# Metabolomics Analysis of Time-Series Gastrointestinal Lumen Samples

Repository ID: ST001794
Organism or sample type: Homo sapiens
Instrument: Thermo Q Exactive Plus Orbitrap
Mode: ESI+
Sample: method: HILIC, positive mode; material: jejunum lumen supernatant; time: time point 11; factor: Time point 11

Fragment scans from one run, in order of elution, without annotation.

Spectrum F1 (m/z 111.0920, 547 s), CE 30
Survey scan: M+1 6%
111.092: 100
70.065: 22

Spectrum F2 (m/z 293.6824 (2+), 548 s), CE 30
474.279: 2
473.273: 15
402.237: 11
304.177: 1
293.682: 4
276.144: 7
258.135: 3
257.161: 5
230.139: 2
218.123: 2
217.119: 40
186.124: 9
185.129: 7
157.134: 15
130.087: 2
129.103: 38
87.100: 3
86.097: 100
84.081: 7
70.065: 16

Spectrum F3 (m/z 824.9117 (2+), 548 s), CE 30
1405.689: 8
1309.640: 13
1308.641: 34
1180.583: 7
1084.532: 7
1083.531: 25
936.461: 8
806.387: 9
711.349: 11
695.350: 7
683.352: 7
566.296: 8
451.231: 28
341.183: 38
340.199: 7
323.172: 15
244.130: 27
233.129: 8
226.119: 100
198.124: 16
116.071: 8
115.087: 25

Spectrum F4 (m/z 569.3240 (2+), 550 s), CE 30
909.554: 21
811.491: 18
810.485: 80
698.407: 13
697.400: 62
584.359: 9
583.358: 58
328.162: 68
311.135: 12
295.141: 8
283.141: 7
272.172: 25
255.146: 19
229.094: 100
212.067: 29
201.099: 10
195.041: 8
184.072: 23
181.098: 9
175.120: 7
87.055: 19
86.097: 16

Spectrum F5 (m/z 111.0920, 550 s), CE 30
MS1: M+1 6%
111.092: 100
70.065: 22

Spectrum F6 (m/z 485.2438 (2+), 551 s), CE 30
726.357: 11
708.348: 14
482.236: 9
465.212: 10
464.226: 12
354.178: 15
337.151: 16
257.125: 9
244.130: 100
227.102: 10
226.119: 9
217.134: 9
209.092: 10
208.109: 14
157.081: 9
156.077: 22
147.077: 33
130.050: 8
120.081: 10
101.071: 11
84.045: 10
70.065: 91

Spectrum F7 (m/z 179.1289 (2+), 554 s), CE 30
340.224: 23
281.151: 5
254.187: 5
230.159: 4
229.155: 50
228.171: 63
183.150: 6
179.129: 68
170.124: 4
169.098: 10
152.071: 23
148.114: 6
147.613: 44
142.086: 7
124.076: 6
95.049: 4
92.078: 11
85.065: 22
84.081: 100
70.065: 10
67.054: 15
60.081: 7

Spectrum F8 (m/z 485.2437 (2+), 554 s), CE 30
726.357: 11
708.348: 10
465.211: 11
464.226: 10
354.178: 13
337.151: 14
257.125: 9
245.132: 9
244.130: 100
227.103: 11
226.120: 10
217.134: 12
208.108: 10
156.077: 10
147.077: 34
146.093: 9
130.050: 8
120.081: 7
115.087: 7
101.071: 12
84.045: 10
70.065: 89

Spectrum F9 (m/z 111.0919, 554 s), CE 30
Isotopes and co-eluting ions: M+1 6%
111.092: 100
70.065: 23

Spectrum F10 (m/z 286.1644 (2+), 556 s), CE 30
442.279: 5
439.242: 10
422.216: 8
343.172: 5
326.167: 6
325.163: 69
325.119: 1
297.168: 10
277.160: 1
254.658: 4
254.157: 31
229.155: 8
197.104: 3
183.150: 1
115.087: 7
112.087: 7
102.055: 5
86.097: 13
84.045: 16
71.069: 2
70.065: 100
69.070: 12

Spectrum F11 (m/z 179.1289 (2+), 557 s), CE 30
340.224: 25
281.151: 4
254.187: 5
230.159: 4
229.155: 48
228.172: 63
183.150: 8
179.129: 61
170.124: 5
169.098: 8
152.071: 23
148.114: 5
147.613: 46
142.087: 7
124.076: 7
95.049: 4
92.079: 12
85.065: 22
84.081: 100
70.065: 8
67.055: 15
60.081: 5

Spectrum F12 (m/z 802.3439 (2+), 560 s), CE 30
1289.501: 13
1288.502: 36
1271.478: 19
793.339: 9
695.278: 15
686.273: 15
644.754: 16
636.247: 9
635.749: 26
373.151: 21
346.162: 16
316.188: 26
276.135: 9
251.053: 11
248.140: 12
231.116: 18
230.129: 10
227.103: 14
215.140: 63
199.108: 9
187.145: 100
120.081: 19

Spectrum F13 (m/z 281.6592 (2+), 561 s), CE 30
425.252: 6
407.243: 2
326.183: 6
281.659: 32
264.109: 6
258.656: 2
246.098: 4
237.135: 9
213.099: 21
209.140: 22
195.088: 5
185.166: 2
167.093: 3
164.119: 6
156.077: 30
144.066: 2
138.067: 4
111.075: 3
110.072: 100
86.097: 4
83.061: 3
72.081: 2

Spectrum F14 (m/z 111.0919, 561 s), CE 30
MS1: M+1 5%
111.092: 100
70.065: 22

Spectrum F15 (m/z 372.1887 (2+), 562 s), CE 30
372.189: 14
355.162: 20
354.178: 84
337.151: 13
244.130: 12
239.115: 5
226.119: 8
209.093: 31
208.109: 54
181.098: 37
180.114: 18
147.077: 100
130.050: 30
129.066: 5
116.071: 13
110.072: 7
102.055: 5
101.071: 10
86.097: 22
84.045: 11
83.060: 5
70.065: 26

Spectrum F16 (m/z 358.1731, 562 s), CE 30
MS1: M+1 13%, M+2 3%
358.170: 60
341.147: 37
340.163: 88
324.120: 58
323.136: 29
244.130: 44
243.110: 67
226.083: 43
225.099: 46
209.057: 33
198.088: 29
196.062: 23
181.098: 25
181.061: 31
173.093: 25
133.061: 61
132.077: 21
116.071: 92
101.071: 24
87.056: 27
84.045: 32
70.065: 100

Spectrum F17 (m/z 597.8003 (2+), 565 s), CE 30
951.471: 17
933.460: 7
726.358: 9
708.349: 5
482.237: 6
465.211: 10
464.227: 7
354.178: 15
337.151: 12
257.125: 7
245.132: 7
244.130: 100
227.102: 7
226.119: 18
217.134: 5
209.093: 5
208.109: 9
147.077: 28
146.093: 5
130.050: 6
115.087: 10
101.071: 7

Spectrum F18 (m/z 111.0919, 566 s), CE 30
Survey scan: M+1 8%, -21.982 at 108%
111.092: 100
70.065: 22

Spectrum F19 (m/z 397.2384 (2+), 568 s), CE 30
681.381: 4
680.385: 17
593.355: 12
481.271: 5
480.269: 29
397.239: 50
388.233: 6
343.210: 13
341.198: 7
340.697: 20
297.681: 4
297.179: 14
294.168: 8
277.142: 14
240.638: 22
205.119: 4
201.124: 11
187.108: 11
173.129: 27
110.071: 17
86.097: 100
70.065: 9

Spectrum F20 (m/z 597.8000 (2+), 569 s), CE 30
951.470: 14
579.290: 27
482.237: 9
465.211: 18
464.226: 10
354.178: 29
337.151: 27
257.125: 18
244.130: 100
240.098: 11
239.115: 8
227.103: 13
226.119: 28
209.092: 11
208.108: 23
181.097: 8
147.077: 26
146.093: 15
116.071: 12
115.087: 10
101.071: 16
84.045: 11

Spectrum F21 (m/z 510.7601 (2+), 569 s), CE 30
792.409: 8
791.407: 28
773.398: 4
763.412: 5
692.337: 8
664.346: 3
483.204: 2
482.200: 16
464.190: 5
454.205: 5
436.195: 3
329.183: 2
292.105: 2
239.114: 6
231.117: 6
230.114: 100
213.087: 11
183.150: 3
166.098: 2
133.061: 7
110.072: 17
72.081: 10

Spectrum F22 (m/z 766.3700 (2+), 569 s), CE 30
1218.566: 24
1105.528: 31
1104.525: 91
880.416: 16
879.413: 62
766.370: 82
757.860: 20
674.308: 19
645.300: 55
609.787: 29
552.766: 37
469.220: 19
428.215: 28
314.172: 21
244.091: 22
235.120: 26
226.119: 34
226.083: 19
207.125: 21
185.129: 80
159.092: 26
157.134: 100

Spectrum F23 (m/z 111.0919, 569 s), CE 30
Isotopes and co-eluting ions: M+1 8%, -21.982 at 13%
111.092: 100
70.065: 23

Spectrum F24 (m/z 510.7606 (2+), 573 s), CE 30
792.411: 7
791.406: 26
773.390: 3
763.409: 6
693.337: 2
692.339: 7
664.338: 3
483.202: 3
482.201: 16
464.189: 5
454.205: 3
411.162: 3
292.106: 3
274.103: 1
239.115: 6
231.117: 5
230.114: 100
213.087: 11
183.150: 3
133.061: 7
110.072: 17
72.081: 8

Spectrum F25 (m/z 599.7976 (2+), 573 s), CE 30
956.466: 4
955.466: 9
841.424: 5
711.344: 10
488.252: 8
358.173: 11
354.178: 16
337.151: 5
257.125: 3
245.132: 8
244.130: 100
243.146: 3
230.114: 14
227.103: 6
226.119: 13
217.134: 6
147.077: 23
130.050: 5
119.082: 7
115.087: 4
101.071: 12
84.045: 7

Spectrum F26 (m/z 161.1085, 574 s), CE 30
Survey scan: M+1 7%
161.109: 45
115.103: 100
114.097: 30
100.092: 3
99.086: 4
87.085: 1

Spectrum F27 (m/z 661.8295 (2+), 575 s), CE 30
1080.533: 7
1079.530: 18
1062.508: 5
726.359: 8
598.301: 6
482.237: 6
465.210: 8
354.178: 27
337.151: 12
257.125: 7
245.132: 8
244.130: 100
243.146: 5
227.102: 6
226.119: 23
209.093: 5
208.109: 7
147.077: 28
146.093: 5
130.050: 7
115.087: 8
101.071: 8

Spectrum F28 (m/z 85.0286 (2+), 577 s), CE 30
102.969: 1
97.128: 1
93.128: 1
85.029: 100
70.695: 1
57.970: 1
57.034: 30
56.965: 5
55.018: 6

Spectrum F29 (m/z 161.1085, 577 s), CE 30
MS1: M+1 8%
161.109: 44
115.103: 100
114.097: 30
100.092: 3
99.086: 4
87.086: 1

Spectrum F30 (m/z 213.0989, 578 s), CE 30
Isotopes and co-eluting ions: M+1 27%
213.099: 28
195.088: 7
167.093: 1
156.078: 1
141.001: 1
138.067: 5
110.072: 100
70.065: 2
